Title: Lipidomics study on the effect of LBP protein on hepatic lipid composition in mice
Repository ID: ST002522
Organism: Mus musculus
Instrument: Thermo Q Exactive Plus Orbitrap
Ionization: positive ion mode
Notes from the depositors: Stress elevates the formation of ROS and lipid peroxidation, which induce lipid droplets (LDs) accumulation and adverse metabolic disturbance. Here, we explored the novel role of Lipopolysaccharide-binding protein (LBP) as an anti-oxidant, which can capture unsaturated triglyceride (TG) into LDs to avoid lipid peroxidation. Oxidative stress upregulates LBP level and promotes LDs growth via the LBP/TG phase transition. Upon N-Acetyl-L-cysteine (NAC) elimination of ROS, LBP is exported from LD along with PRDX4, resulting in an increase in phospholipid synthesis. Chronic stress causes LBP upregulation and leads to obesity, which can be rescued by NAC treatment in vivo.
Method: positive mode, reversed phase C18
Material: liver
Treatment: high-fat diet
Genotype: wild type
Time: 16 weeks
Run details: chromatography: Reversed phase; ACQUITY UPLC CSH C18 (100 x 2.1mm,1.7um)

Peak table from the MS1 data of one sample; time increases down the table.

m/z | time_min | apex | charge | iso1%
396.234 | 4.78 | 9.4e4 | - | -
532.210 | 4.78 | 7.7e4 | - | -
812.546 | 4.78 | 7.7e4 | - | -
437.261 | 4.80 | 1.7e5 | 1 | 35
593.445 | 4.80 | 1.4e5 | 2 | 69
788.548 | 4.80 | 1.2e5 | 1 | 47
810.530 | 4.80 | 1.1e5 | - | -
828.544 | 4.80 | 7.8e4 | 1 | 48
342.964 | 4.80 | 7.7e4 | - | -
558.440 | 4.82 | 4.5e5 | 1 | 38
838.563 | 4.82 | 1.7e5 | 1 | 45
868.536 | 4.82 | 1.3e5 | 1 | 41
830.558 | 4.82 | 1.3e5 | 1 | 48
236.169 | 4.82 | 1.2e5 | - | -
860.546 | 4.82 | 1.2e5 | 1 | 56
852.541 | 4.82 | 9.4e4 | 1 | 49
507.368 | 4.82 | 9.1e4 | - | -
518.324 | 4.82 | 8.7e4 | - | -
332.294 | 4.82 | 8.0e4 | - | -
367.248 | 4.82 | 7.8e4 | - | -
854.557 | 4.82 | 7.5e4 | - | -
220.936 | 4.87 | 3.3e5 | - | -
533.384 | 4.89 | 1.3e5 | 1 | 42
391.286 | 4.91 | 7.3e5 | 1 | 25
413.268 | 4.91 | 5.6e5 | 1 | 27
436.344 | 4.91 | 3.6e5 | 1 | 28
846.554 | 4.91 | 2.5e5 | 1 | 48
478.392 | 4.91 | 1.2e5 | - | -
571.432 | 4.91 | 1.1e5 | 2 | 58
510.374 | 4.91 | 9.8e4 | - | -
549.419 | 4.94 | 1.2e5 | 2 | 55
429.242 | 4.94 | 8.9e4 | - | -
312.327 | 4.96 | 1.3e6 | 1 | 23
456.444 | 4.98 | 8.3e4 | - | -
527.406 | 5.03 | 9.4e4 | 2 | 55
528.429 | 5.03 | 8.0e4 | - | -
326.343 | 5.05 | 3.0e5 | 1 | 21
372.295 | 5.12 | 1.4e5 | - | -
505.393 | 5.12 | 1.1e5 | 2 | 53
872.569 | 5.12 | 7.1e4 | - | -
407.388 | 5.17 | 2.1e5 | 1 | 25
814.564 | 5.17 | 1.1e5 | - | -
948.724 | 5.21 | 8.1e4 | 1 | 44
942.552 | 5.24 | 7.6e4 | 1 | 56
815.567 | 5.24 | 7.2e4 | - | -
925.525 | 5.26 | 2.8e5 | 1 | 57
947.507 | 5.26 | 1.4e5 | 1 | 47
969.490 | 5.26 | 7.5e4 | - | -
856.575 | 5.28 | 8.3e4 | 1 | 53
904.699 | 5.28 | 8.0e4 | 1 | 58
907.514 | 5.28 | 7.8e4 | - | -
860.672 | 5.40 | 1.1e5 | 1 | 57
496.379 | 5.40 | 8.2e4 | - | -
574.440 | 5.45 | 1.0e5 | - | -
473.321 | 5.45 | 9.0e4 | - | -
326.343 | 5.49 | 7.5e5 | 1 | 23
816.645 | 5.49 | 1.2e5 | 1 | 48
897.734 | 5.51 | 7.3e4 | - | -
531.452 | 5.54 | 4.7e5 | 1 | 34
491.460 | 5.54 | 4.6e5 | 1 | 33
772.619 | 5.54 | 1.3e5 | 1 | 51
554.529 | 5.54 | 1.0e5 | - | -
568.519 | 5.54 | 9.5e4 | - | -
368.427 | 5.58 | 8.0e4 | - | -
340.359 | 5.63 | 2.1e5 | - | -
728.592 | 5.63 | 1.3e5 | 1 | 34
684.565 | 5.72 | 9.6e4 | - | -
326.343 | 5.75 | 3.5e5 | 1 | 25
495.491 | 5.77 | 3.4e5 | 1 | 39
517.473 | 5.77 | 1.1e5 | - | -
431.181 | 5.77 | 1.0e5 | - | -
822.568 | 5.79 | 1.7e5 | - | -
288.923 | 5.84 | 7.9e5 | - | -
640.539 | 5.84 | 8.2e4 | - | -
838.564 | 5.86 | 4.6e5 | 1 | 49
702.218 | 5.88 | 9.9e5 | 1 | 62
356.911 | 5.88 | 2.1e5 | - | -
729.229 | 5.88 | 1.6e5 | - | -
278.895 | 5.88 | 1.1e5 | - | -
580.437 | 5.90 | 1.3e5 | - | -
884.548 | 5.93 | 2.9e5 | 1 | 48
385.275 | 5.93 | 1.4e5 | - | -
889.504 | 5.93 | 1.0e5 | 1 | 48
352.359 | 5.95 | 1.1e5 | - | -
756.558 | 5.95 | 8.1e4 | - | -
647.453 | 5.95 | 7.6e4 | - | -
774.568 | 5.97 | 3.6e5 | 1 | 44
864.578 | 5.97 | 7.7e4 | - | -
772.553 | 6.02 | 2.8e5 | 1 | 51
790.563 | 6.04 | 1.7e6 | 1 | 46
812.546 | 6.04 | 2.3e5 | 1 | 41
875.794 | 6.06 | 1.5e5 | - | -
880.836 | 6.06 | 7.6e4 | - | -
312.327 | 6.09 | 1.6e5 | - | -
796.552 | 6.09 | 1.6e5 | 1 | 46
798.568 | 6.11 | 3.3e5 | 1 | 51
436.344 | 6.11 | 8.6e4 | - | -
340.323 | 6.11 | 8.2e4 | - | -
814.564 | 6.13 | 1.1e6 | 1 | 50
360.325 | 6.13 | 1.4e5 | - | -
624.451 | 6.13 | 8.9e4 | - | -
380.216 | 6.13 | 8.8e4 | - | -
422.296 | 6.13 | 7.5e4 | - | -
774.568 | 6.16 | 3.9e5 | 1 | 50
441.300 | 6.16 | 1.2e5 | - | -
540.450 | 6.16 | 7.1e4 | - | -
573.903 | 6.20 | 2.5e5 | - | -
513.845 | 6.20 | 2.4e5 | - | -
860.547 | 6.20 | 2.1e5 | 1 | 51
554.872 | 6.20 | 1.8e5 | - | -
862.558 | 6.25 | 1.1e5 | - | -
854.546 | 6.25 | 8.0e4 | 1 | 62
492.887 | 6.25 | 7.5e4 | - | -
840.578 | 6.27 | 3.5e5 | 1 | 45
874.585 | 6.27 | 1.8e5 | 1 | 39
419.317 | 6.27 | 1.6e5 | 1 | 29
885.553 | 6.27 | 1.4e5 | 1 | 74
820.553 | 6.27 | 1.1e5 | - | -
864.579 | 6.27 | 9.3e4 | - | -
371.317 | 6.27 | 8.9e4 | - | -
297.280 | 6.27 | 8.3e4 | - | -
535.400 | 6.27 | 7.2e4 | - | -
955.574 | 6.29 | 4.5e5 | 1 | 64
939.600 | 6.29 | 3.8e5 | 1 | 70
934.645 | 6.29 | 3.4e5 | 1 | 64
656.514 | 6.29 | 2.2e5 | 1 | 42
962.675 | 6.29 | 1.5e5 | 1 | 64
772.553 | 6.32 | 2.0e5 | 1 | 54
424.899 | 6.32 | 1.6e5 | - | -
684.546 | 6.32 | 1.0e5 | 1 | 50
661.469 | 6.34 | 3.0e5 | 1 | 46
393.300 | 6.34 | 7.9e4 | - | -
836.548 | 6.36 | 5.1e5 | 1 | 52
484.475 | 6.36 | 1.6e5 | 1 | 41
385.275 | 6.36 | 1.3e5 | - | -
596.226 | 6.36 | 1.2e5 | - | -
683.526 | 6.36 | 9.1e4 | - | -
819.521 | 6.36 | 8.1e4 | - | -
677.443 | 6.36 | 7.7e4 | - | -
841.503 | 6.38 | 1.8e5 | 1 | 57
687.485 | 6.38 | 9.4e4 | 1 | 39
863.485 | 6.38 | 9.4e4 | - | -
774.509 | 6.41 | 9.7e4 | - | -
846.554 | 6.43 | 1.2e5 | 1 | 43
354.375 | 6.43 | 1.2e5 | - | -
814.564 | 6.45 | 5.0e5 | 1 | 51
798.568 | 6.48 | 2.3e5 | 1 | 52
361.275 | 6.48 | 9.2e4 | - | -
881.762 | 6.52 | 1.7e5 | 1 | 67
879.745 | 6.52 | 1.7e5 | - | -
606.480 | 6.52 | 1.4e5 | - | -
842.593 | 6.52 | 7.4e4 | - | -
876.805 | 6.54 | 7.5e5 | 1 | 54
874.790 | 6.54 | 6.6e5 | 1 | 54
852.806 | 6.54 | 3.1e5 | 1 | 51
880.837 | 6.54 | 2.6e5 | - | -
902.820 | 6.54 | 2.5e5 | - | -
904.836 | 6.54 | 2.0e5 | 1 | 63
824.775 | 6.54 | 2.0e5 | 1 | 60
850.789 | 6.54 | 1.8e5 | - | -
758.573 | 6.54 | 1.2e5 | - | -
340.359 | 6.57 | 2.7e5 | 1 | 26
750.511 | 6.61 | 8.4e4 | - | -
362.867 | 6.61 | 7.5e4 | - | -
838.563 | 6.64 | 2.7e5 | 1 | 44
410.474 | 6.64 | 9.5e4 | - | -
812.548 | 6.66 | 2.4e5 | 1 | 45
817.504 | 6.66 | 1.1e5 | - | -
886.563 | 6.68 | 2.3e5 | 1 | 53
891.520 | 6.68 | 9.3e4 | - | -
385.275 | 6.68 | 8.7e4 | - | -
328.305 | 6.68 | 8.4e4 | - | -
547.523 | 6.70 | 3.4e5 | 1 | 49
587.516 | 6.70 | 2.7e5 | 1 | 43
822.569 | 6.70 | 2.0e5 | 1 | 50
800.527 | 6.77 | 1.2e5 | - | -
814.564 | 6.79 | 4.3e5 | 1 | 48
618.480 | 6.79 | 8.7e4 | - | -
780.521 | 6.79 | 7.6e4 | - | -
576.469 | 6.82 | 4.7e5 | 1 | 36
788.548 | 6.82 | 2.0e5 | 1 | 47
598.451 | 6.82 | 1.0e5 | - | -
793.504 | 6.82 | 1.0e5 | - | -
620.433 | 6.82 | 9.4e4 | - | -
798.569 | 6.84 | 2.5e5 | 1 | 52
792.580 | 6.84 | 2.3e5 | 1 | 51
337.275 | 6.84 | 2.3e5 | 1 | 24
776.583 | 6.84 | 1.6e5 | 1 | 54
826.542 | 6.84 | 8.6e4 | 1 | 50
774.569 | 6.86 | 2.0e5 | - | -
621.431 | 6.88 | 1.0e5 | - | -
775.572 | 6.93 | 9.8e4 | - | -
862.564 | 6.95 | 1.1e5 | 1 | 65
620.496 | 6.98 | 4.0e5 | 1 | 35
664.461 | 6.98 | 9.8e4 | - | -
832.517 | 7.02 | 1.0e5 | 1 | 66
803.248 | 7.04 | 3.1e5 | 1 | 53
776.237 | 7.07 | 1.3e6 | 1 | 76
818.258 | 7.07 | 1.1e5 | 1 | 84
776.526 | 7.09 | 1.9e5 | 1 | 40
900.564 | 7.09 | 1.2e5 | - | -
814.564 | 7.11 | 1.2e6 | 1 | 50
368.390 | 7.11 | 4.2e5 | 1 | 27
836.545 | 7.11 | 1.6e5 | 1 | 52
387.291 | 7.11 | 7.8e4 | - | -
818.595 | 7.16 | 6.3e5 | - | -
876.805 | 7.16 | 4.3e5 | 1 | 59
874.790 | 7.16 | 3.3e5 | 1 | 59
880.836 | 7.16 | 7.7e4 | - | -
802.542 | 7.18 | 5.3e5 | 1 | 49
806.559 | 7.18 | 2.8e5 | 1 | 57
802.598 | 7.18 | 1.2e5 | - | -
434.854 | 7.20 | 8.8e4 | - | -
860.545 | 7.20 | 7.6e4 | - | -
828.558 | 7.23 | 6.1e5 | 1 | 55
850.540 | 7.23 | 8.3e4 | - | -
440.872 | 7.23 | 7.3e4 | - | -
838.564 | 7.25 | 1.2e6 | 1 | 51
843.519 | 7.25 | 4.6e5 | 1 | 61
798.569 | 7.25 | 4.5e5 | 1 | 55
385.275 | 7.25 | 2.9e5 | - | -
865.501 | 7.25 | 2.4e5 | 1 | 54
821.538 | 7.25 | 2.0e5 | - | -
796.553 | 7.25 | 1.5e5 | 1 | 58
820.552 | 7.25 | 1.4e5 | - | -
819.598 | 7.27 | 3.3e5 | 1 | 30
866.593 | 7.27 | 1.2e5 | 1 | 52
822.572 | 7.30 | 1.9e5 | 1 | 60
752.527 | 7.30 | 1.7e5 | 1 | 41
878.574 | 7.32 | 6.0e5 | 1 | 53
842.595 | 7.32 | 5.3e5 | 1 | 53
608.469 | 7.32 | 2.2e5 | 1 | 39
864.579 | 7.32 | 2.1e5 | 1 | 58
826.599 | 7.32 | 1.9e5 | 1 | 51
1372.802 | 7.36 | 2.9e5 | 1 | 61
442.356 | 7.36 | 2.3e5 | - | -
1394.783 | 7.36 | 1.8e5 | 1 | 80
830.559 | 7.36 | 1.6e5 | 1 | 42
824.584 | 7.36 | 1.4e5 | 1 | 57
719.877 | 7.36 | 8.5e4 | - | -
802.600 | 7.39 | 1.5e5 | - | -
728.526 | 7.39 | 1.1e5 | - | -
807.562 | 7.41 | 2.5e5 | 1 | 30
885.553 | 7.41 | 1.2e5 | - | -
429.375 | 7.43 | 1.5e5 | - | -
925.546 | 7.43 | 9.9e4 | - | -
272.946 | 7.43 | 8.6e4 | - | -
226.953 | 7.46 | 4.1e5 | - | -
881.760 | 7.46 | 2.4e5 | 1 | 67
879.746 | 7.46 | 1.7e5 | 1 | 87
857.761 | 7.46 | 1.7e5 | 1 | 63
897.734 | 7.46 | 1.3e5 | - | -
829.729 | 7.46 | 1.2e5 | - | -
876.805 | 7.48 | 1.7e6 | 1 | 60
874.790 | 7.48 | 1.3e6 | 1 | 62
902.820 | 7.48 | 5.9e5 | 1 | 65
852.805 | 7.48 | 5.0e5 | 1 | 62
848.774 | 7.48 | 4.6e5 | - | -
850.789 | 7.48 | 4.3e5 | - | -
880.836 | 7.48 | 3.7e5 | 1 | 55
904.835 | 7.48 | 3.5e5 | - | -
824.774 | 7.48 | 3.1e5 | 1 | 46
556.533 | 7.48 | 1.6e5 | - | -
295.958 | 7.48 | 1.2e5 | - | -
372.884 | 7.48 | 7.9e4 | - | -
573.492 | 7.48 | 7.2e4 | - | -
1169.722 | 7.50 | 9.8e4 | - | -
772.553 | 7.50 | 9.0e4 | - | -
345.899 | 7.50 | 7.3e4 | - | -
814.563 | 7.52 | 5.4e5 | 1 | 49
800.523 | 7.52 | 3.4e5 | 1 | 49
819.519 | 7.52 | 2.9e5 | 1 | 47
361.275 | 7.52 | 2.3e5 | - | -
797.536 | 7.52 | 1.7e5 | 1 | 43
1153.727 | 7.52 | 1.6e5 | 1 | 57
841.501 | 7.52 | 1.3e5 | - | -
786.510 | 7.52 | 1.2e5 | - | -
216.924 | 7.52 | 7.9e4 | - | -
800.583 | 7.55 | 1.0e5 | - | -
228.270 | 7.55 | 8.1e4 | - | -
675.547 | 7.57 | 6.2e5 | 1 | 40
788.548 | 7.57 | 4.9e5 | 1 | 41
712.489 | 7.57 | 4.0e5 | 1 | 54
698.474 | 7.57 | 3.6e5 | - | -
611.368 | 7.57 | 2.8e5 | 1 | 42
599.507 | 7.57 | 2.5e5 | - | -
656.428 | 7.57 | 2.4e5 | 1 | 39
793.503 | 7.57 | 2.1e5 | - | -
633.350 | 7.57 | 1.7e5 | - | -
697.529 | 7.57 | 1.1e5 | - | -
900.564 | 7.59 | 6.1e5 | 1 | 56
590.484 | 7.59 | 4.4e5 | 1 | 42
623.507 | 7.59 | 4.1e5 | 1 | 39
905.519 | 7.59 | 4.0e5 | 1 | 54
462.149 | 7.59 | 3.8e5 | 1 | 35
802.539 | 7.59 | 2.8e5 | - | -
883.537 | 7.59 | 2.2e5 | - | -
927.502 | 7.59 | 2.0e5 | - | -
612.467 | 7.59 | 1.4e5 | - | -
799.572 | 7.59 | 7.1e4 | - | -
368.354 | 7.62 | 1.7e5 | - | -
445.122 | 7.62 | 1.6e5 | 1 | 46
671.246 | 7.62 | 1.4e5 | - | -
672.244 | 7.62 | 1.1e5 | - | -
766.542 | 7.62 | 8.9e4 | - | -
876.555 | 7.64 | 1.6e6 | 1 | 53
876.804 | 7.64 | 4.9e5 | 1 | 60
874.789 | 7.64 | 3.7e5 | 1 | 59
842.594 | 7.64 | 3.2e5 | 1 | 49
944.543 | 7.64 | 2.4e5 | 1 | 76
670.245 | 7.64 | 1.9e5 | - | -
892.529 | 7.64 | 1.6e5 | - | -
380.332 | 7.64 | 1.2e5 | - | -
938.524 | 7.64 | 9.3e4 | - | -
613.563 | 7.64 | 7.5e4 | - | -
826.539 | 7.66 | 1.4e6 | 1 | 49
894.528 | 7.66 | 3.0e5 | 1 | 56
842.515 | 7.66 | 1.5e5 | - | -
201.136 | 7.66 | 9.1e4 | - | -
469.331 | 7.66 | 7.3e4 | - | -
962.516 | 7.66 | 7.1e4 | - | -
790.563 | 7.71 | 8.1e5 | 1 | 47
339.291 | 7.71 | 6.3e5 | 1 | 18
795.519 | 7.71 | 5.8e5 | 1 | 48
337.275 | 7.71 | 4.8e5 | 1 | 22
773.536 | 7.71 | 3.4e5 | 1 | 35
817.500 | 7.71 | 2.9e5 | - | -
818.595 | 7.71 | 9.6e4 | - | -
926.580 | 7.71 | 8.4e4 | - | -
885.493 | 7.71 | 7.4e4 | - | -
880.589 | 7.73 | 8.5e4 | - | -
701.563 | 7.75 | 9.8e5 | 1 | 44
830.499 | 7.75 | 8.8e5 | 1 | 50
802.540 | 7.75 | 3.1e5 | - | -
723.545 | 7.75 | 2.1e5 | - | -
534.488 | 7.75 | 2.0e5 | - | -
634.510 | 7.75 | 1.5e5 | - | -
846.465 | 7.75 | 1.2e5 | 1 | 46
362.928 | 7.75 | 8.5e4 | - | -
852.481 | 7.78 | 4.2e5 | 1 | 52
704.526 | 7.78 | 2.6e5 | 1 | 45
874.461 | 7.78 | 1.6e5 | 1 | 45
868.447 | 7.78 | 1.0e5 | - | -
430.916 | 7.78 | 7.6e4 | - | -
876.804 | 7.80 | 7.2e5 | 1 | 56
874.789 | 7.80 | 6.0e5 | 1 | 56
902.820 | 7.80 | 1.9e5 | - | -
776.583 | 7.80 | 1.4e5 | - | -
851.792 | 7.80 | 1.0e5 | - | -
304.896 | 7.82 | 2.2e5 | - | -
556.444 | 7.82 | 7.2e4 | - | -
776.524 | 7.85 | 6.7e5 | 1 | 46
834.532 | 7.85 | 1.9e5 | - | -
844.512 | 7.85 | 1.2e5 | - | -
438.505 | 7.89 | 1.2e6 | 1 | 34
889.626 | 7.89 | 1.9e5 | 1 | 57
768.556 | 7.89 | 1.5e5 | - | -
981.441 | 7.89 | 1.5e5 | - | -
960.657 | 7.89 | 1.5e5 | - | -
844.608 | 7.89 | 1.2e5 | - | -
452.397 | 7.89 | 8.5e4 | - | -
476.360 | 7.89 | 7.8e4 | - | -
232.155 | 7.89 | 7.6e4 | - | -
221.118 | 7.89 | 7.1e4 | - | -
868.528 | 7.91 | 7.8e5 | 1 | 53
897.485 | 7.91 | 7.7e5 | 1 | 52
905.597 | 7.91 | 5.3e5 | - | -
971.488 | 7.91 | 4.4e5 | 1 | 63
965.472 | 7.91 | 3.2e5 | 1 | 47
365.107 | 7.91 | 2.9e5 | - | -
538.522 | 7.91 | 2.9e5 | - | -
1039.478 | 7.91 | 2.0e5 | - | -
1033.461 | 7.91 | 1.9e5 | - | -
207.646 | 7.91 | 1.6e5 | - | -
259.155 | 7.91 | 1.3e5 | - | -
207.891 | 7.91 | 1.3e5 | - | -
219.138 | 7.91 | 1.3e5 | - | -
201.113 | 7.91 | 1.2e5 | - | -
263.165 | 7.91 | 1.2e5 | - | -
910.512 | 7.91 | 1.1e5 | 1 | 59
488.360 | 7.91 | 1.0e5 | - | -
290.270 | 7.91 | 9.8e4 | - | -
316.286 | 7.91 | 9.6e4 | - | -
237.149 | 7.91 | 9.3e4 | - | -
292.228 | 7.91 | 8.6e4 | - | -
544.459 | 7.91 | 8.3e4 | - | -
221.191 | 7.91 | 8.3e4 | - | -
738.510 | 7.91 | 7.9e4 | - | -
385.338 | 7.91 | 7.8e4 | - | -
401.343 | 7.91 | 7.6e4 | - | -
546.491 | 7.91 | 7.5e4 | - | -
531.410 | 7.93 | 8.7e5 | 1 | 25
812.524 | 7.93 | 8.0e5 | 1 | 39
920.542 | 7.93 | 5.2e5 | 1 | 53
576.468 | 7.93 | 2.9e5 | - | -
207.640 | 7.93 | 2.6e5 | - | -
632.530 | 7.93 | 1.8e5 | - | -
281.176 | 7.93 | 1.2e5 | - | -
618.517 | 7.93 | 1.2e5 | - | -
988.530 | 7.93 | 1.2e5 | - | -
